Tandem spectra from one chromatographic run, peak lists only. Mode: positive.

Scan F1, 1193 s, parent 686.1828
m/z 相対強度
73.0474 5596
74.0523 1366
207.0329 6318
208.0338 734
223.0652 6738
224.0657 1741
225.0656 1194
267.0007 2939
268.0012 1105
268.9934 834
281.0515 10000
282.0526 5669
283.0510 2524
341.0192 3794
355.0719 5571
356.0748 1410
357.0731 881
430.0950 945

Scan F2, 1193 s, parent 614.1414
m/z 相対強度
198.0117 2991
252.9841 2937
256.9973 3992
299.0098 3428
313.9875 6299
386.9705 10000
387.9688 7915
432.9241 2681
433.9194 2715
446.9362 6016
446.9742 5991
447.9352 2866
447.9719 5088
448.9688 8809
460.9503 7158
461.9554 4436
492.9970 5107
494.9897 2837

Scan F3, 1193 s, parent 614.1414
m/z 相対強度
73.0468 10000
74.0460 1398
119.0342 1163
134.0464 862
312.9865 2812
313.9854 1897
327.9994 714
386.9697 3308
387.9750 1299
389.9649 887
432.9214 1322
433.9140 1122
434.9188 1733
446.9376 2715
447.9368 2462
460.9526 1222
461.9478 1270
463.9504 1699

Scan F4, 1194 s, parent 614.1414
m/z 相対強度
73.0473 10000
121.0306 629
123.1182 1142
133.0502 816
162.9406 865
254.9774 2025
310.9692 1420
312.9901 746
328.9629 651
370.9406 2067
372.9335 648
386.9731 1210
387.9718 1091
432.9211 607
434.9191 1208
446.9380 1708
448.9314 889
462.9523 603

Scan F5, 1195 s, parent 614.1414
m/z 相対強度
59.0504 1979
73.0470 6567
256.9978 2300
312.9863 5039
386.9700 7686
387.9691 3906
388.9648 3242
433.9548 1749
434.9179 1772
446.9348 2573
446.9703 10000
447.9295 2939
448.9663 2761
460.9523 3188
492.9955 3137
493.9936 2659
494.9917 1804
495.9903 2445

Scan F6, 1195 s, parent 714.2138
m/z 相対強度
187.1241 2583
225.0602 5220
355.0755 10000
356.0743 660
372.1000 3877
373.1125 3481
447.1264 477
461.9890 3599
475.0462 1279
489.0564 1224
492.1781 533
520.9518 2864
575.4955 2345
608.9968 3269
637.0907 2274
637.1375 1947
698.0528 1188
714.2101 6021

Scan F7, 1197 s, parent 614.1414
m/z 相対強度
312.9853 3066
386.9652 10000
387.9674 2500
432.9262 2264
446.9318 4517
446.9672 4775
447.9341 3293
447.9665 2800
448.9331 1241
448.9662 2754
449.9254 1710
460.9474 3293
462.9417 1242
492.9909 1704
493.9903 3481
494.9853 1941
497.0053 1248
509.9839 1157

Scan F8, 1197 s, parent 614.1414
m/z 相対強度
73.0465 10000
74.0457 1089
119.0332 1260
131.0692 941
133.0486 1511
147.0635 820
252.9811 1422
300.0012 909
312.9834 3101
313.9813 2048
386.9640 7100
387.9669 3132
432.9134 2742
446.9309 2878
447.9322 1986
447.9653 858
448.9282 1367
460.9415 1282

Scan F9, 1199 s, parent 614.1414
m/z 相対強度
120.0331 808
253.9821 772
299.0026 1244
312.9832 2172
386.9680 10000
387.9705 3210
388.9704 1747
432.9201 2542
446.9362 4412
446.9727 5244
447.9335 680
447.9696 2455
448.9701 2615
449.9685 1179
460.9497 3779
461.9554 1439
492.9961 3784
493.9946 1078

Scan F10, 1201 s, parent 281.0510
m/z 相対強度
73.0469 1362
89.0601 862
207.0315 154
248.9860 1320
249.9866 399
250.9856 346
254.2481 74
264.9539 97
265.0189 5684
266.0193 969
267.0161 1155
281.0507 10000

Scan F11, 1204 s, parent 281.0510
m/z 相対強度
57.0729 60
73.0471 1069
73.0648 229
74.0484 320
89.0595 245
192.0040 63
192.9805 119
205.0153 134
207.0310 113
248.9873 385
249.9855 397
250.3052 90
250.9819 155
265.0199 3008
266.0195 1106
267.0175 357
268.0003 128
281.0508 10000

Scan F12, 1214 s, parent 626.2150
m/z 相対強度
223.0633 4275
224.0631 1808
281.0518 2783
297.0837 1819
298.0823 793
299.0742 573
341.0161 624
355.0693 8188
356.0694 3455
357.0678 2043
371.1005 10000
372.1029 3499
373.0996 1914
429.0889 2203
430.0872 1328
431.0866 1185
445.1190 1132
446.1198 720

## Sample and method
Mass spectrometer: 6545 Q-TOF LC/MS
Run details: run type: blank
Study: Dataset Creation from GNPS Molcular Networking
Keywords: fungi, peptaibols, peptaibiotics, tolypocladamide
